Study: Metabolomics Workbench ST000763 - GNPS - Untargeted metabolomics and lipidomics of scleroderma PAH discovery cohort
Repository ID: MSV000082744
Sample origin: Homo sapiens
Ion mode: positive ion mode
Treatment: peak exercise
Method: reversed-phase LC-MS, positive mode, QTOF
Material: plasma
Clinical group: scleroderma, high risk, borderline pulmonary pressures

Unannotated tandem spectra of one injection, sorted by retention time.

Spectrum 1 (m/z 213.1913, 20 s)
-----
85.036|4.37
88.109|100.00
127.082|10.74
130.927|2.46
171.102|2.93
-----

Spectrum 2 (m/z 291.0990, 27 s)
-----
189.074|1.62
207.065|1.69
208.143|1.70
213.094|1.72
230.119|3.12
233.116|1.79
242.147|1.83
256.201|1.88
257.104|1.88
291.096|100.00
-----

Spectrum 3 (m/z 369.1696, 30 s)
-----
88.114|7.49
105.072|24.69
155.083|3.94
181.061|3.10
197.131|8.89
235.079|3.53
287.119|4.88
352.170|3.24
352.239|9.72
369.173|100.00
-----

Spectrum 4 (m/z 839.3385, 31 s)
-----
425.135|35.82
453.165|100.00
839.334|12.46
-----

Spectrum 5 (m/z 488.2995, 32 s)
-----
74.098|19.91
102.128|10.33
119.087|1.85
135.081|0.64
415.208|4.21
486.734|0.69
488.298|100.00
-----

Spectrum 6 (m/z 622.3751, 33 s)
-----
207.126|5.27
208.127|8.95
208.138|12.67
208.186|13.21
219.173|70.51
387.185|30.96
404.207|12.09
415.220|26.81
437.194|36.25
622.376|100.00
-----

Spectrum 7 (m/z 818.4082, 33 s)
-----
119.086|11.58
135.080|3.30
267.122|2.24
281.138|6.49
387.179|28.56
404.206|17.20
415.210|100.00
432.237|49.24
818.408|24.71
-----

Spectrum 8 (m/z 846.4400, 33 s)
-----
119.085|15.05
135.080|6.77
281.137|15.52
295.117|5.72
397.200|5.88
413.892|2.05
415.209|100.00
432.235|51.32
846.437|17.87
-----

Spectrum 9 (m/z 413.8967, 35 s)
-----
88.114|100.00
102.133|3.71
119.083|43.81
133.070|31.79
223.047|16.46
333.284|20.12
379.280|14.31
-----

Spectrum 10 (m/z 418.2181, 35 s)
-----
107.086|2.12
119.086|47.88
120.089|48.44
121.065|2.11
121.092|13.21
135.082|6.80
136.084|4.18
137.084|2.29
401.198|5.89
418.219|100.00
-----

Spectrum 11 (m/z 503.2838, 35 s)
-----
88.114|100.00
89.117|23.57
-----

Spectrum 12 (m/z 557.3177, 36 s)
-----
84.081|2.57
102.093|2.16
143.117|100.00
143.155|29.32
363.126|3.84
415.201|3.82
437.189|5.04
453.165|2.28
497.207|13.35
557.319|35.13
-----

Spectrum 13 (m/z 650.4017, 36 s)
-----
119.087|5.40
219.174|48.27
235.180|56.84
236.138|4.60
236.184|34.89
415.207|28.15
432.235|8.05
437.198|10.62
453.171|5.46
650.401|100.00
-----

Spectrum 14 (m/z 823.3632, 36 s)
-----
409.160|18.65
437.192|100.00
453.169|2.17
823.367|34.91
-----

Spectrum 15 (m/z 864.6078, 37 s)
-----
415.205|100.00
416.215|64.79
417.222|49.98
431.209|24.07
432.236|71.04
433.234|56.10
449.240|15.64
450.260|17.57
453.171|31.40
864.613|74.80
-----

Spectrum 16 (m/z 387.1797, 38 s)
-----
105.071|51.22
121.065|10.22
133.063|2.40
147.064|2.06
175.014|15.25
231.077|2.86
267.122|4.71
275.065|4.33
331.129|49.37
387.185|100.00
-----

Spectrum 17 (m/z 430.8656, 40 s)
-----
119.086|18.37
133.064|100.00
263.126|10.68
279.123|24.16
297.133|63.62
395.294|9.97
396.180|11.41
413.299|15.38
414.201|27.25
415.212|15.88
-----

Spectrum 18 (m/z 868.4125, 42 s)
-----
453.165|100.00
454.170|96.44
-----

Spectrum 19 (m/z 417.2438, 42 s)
-----
107.087|3.08
119.086|100.00
120.089|63.93
121.093|17.71
133.065|2.52
135.080|12.98
136.083|8.76
137.085|3.48
282.143|3.67
283.145|5.09
-----

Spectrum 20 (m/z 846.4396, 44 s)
-----
119.085|11.83
135.080|4.99
281.138|12.59
295.117|3.90
397.200|4.21
415.209|100.00
432.235|36.94
846.436|12.50
-----

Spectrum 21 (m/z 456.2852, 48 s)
-----
59.063|4.40
88.113|43.50
367.302|1.81
375.324|3.92
385.308|6.44
403.317|9.83
421.330|17.55
439.235|1.86
439.329|17.89
456.282|100.00
-----

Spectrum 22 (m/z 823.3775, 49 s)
-----
407.181|3.35
408.185|5.28
409.170|32.62
437.193|100.00
438.196|7.31
439.198|5.79
453.165|4.74
454.165|2.20
455.168|4.89
823.376|66.16
-----

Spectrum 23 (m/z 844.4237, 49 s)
-----
119.085|10.58
263.128|10.50
279.123|22.60
281.140|6.40
413.194|77.59
415.210|100.00
430.222|33.84
432.237|31.49
437.196|5.76
844.420|41.77
-----

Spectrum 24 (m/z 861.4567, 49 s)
-----
119.086|10.82
415.210|20.65
416.210|19.98
429.225|100.00
430.229|96.39
432.235|8.69
437.190|12.03
446.251|58.59
447.255|75.24
861.451|81.59
-----

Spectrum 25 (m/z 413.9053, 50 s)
-----
107.086|4.98
119.085|73.78
129.054|3.45
133.065|8.31
135.081|15.04
199.112|3.96
207.101|4.63
247.132|3.68
263.127|34.11
397.201|100.00
-----

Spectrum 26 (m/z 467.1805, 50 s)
-----
394.093|8.72
407.144|3.05
413.339|8.65
414.304|2.69
431.338|3.53
431.358|4.71
432.321|2.75
449.352|12.57
450.149|11.29
467.182|100.00
-----

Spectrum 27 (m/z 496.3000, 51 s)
-----
83.088|1.79
100.113|13.61
119.084|2.39
197.190|1.83
263.129|1.30
397.201|2.02
436.164|1.44
437.191|6.49
438.205|2.03
496.302|100.00
-----

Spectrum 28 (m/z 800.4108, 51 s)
-----
119.085|10.18
135.079|2.31
281.138|5.83
313.120|10.29
369.181|48.63
386.208|31.40
397.202|4.35
415.210|100.00
432.233|30.52
800.410|33.91
-----

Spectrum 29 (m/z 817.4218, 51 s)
-----
251.125|54.74
252.129|26.07
385.200|36.38
386.201|31.96
402.222|28.44
403.232|29.83
415.210|100.00
416.213|81.40
432.236|31.15
433.242|30.69
-----

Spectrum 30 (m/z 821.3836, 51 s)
-----
407.182|74.02
437.192|100.00
453.168|9.38
821.384|42.99
-----
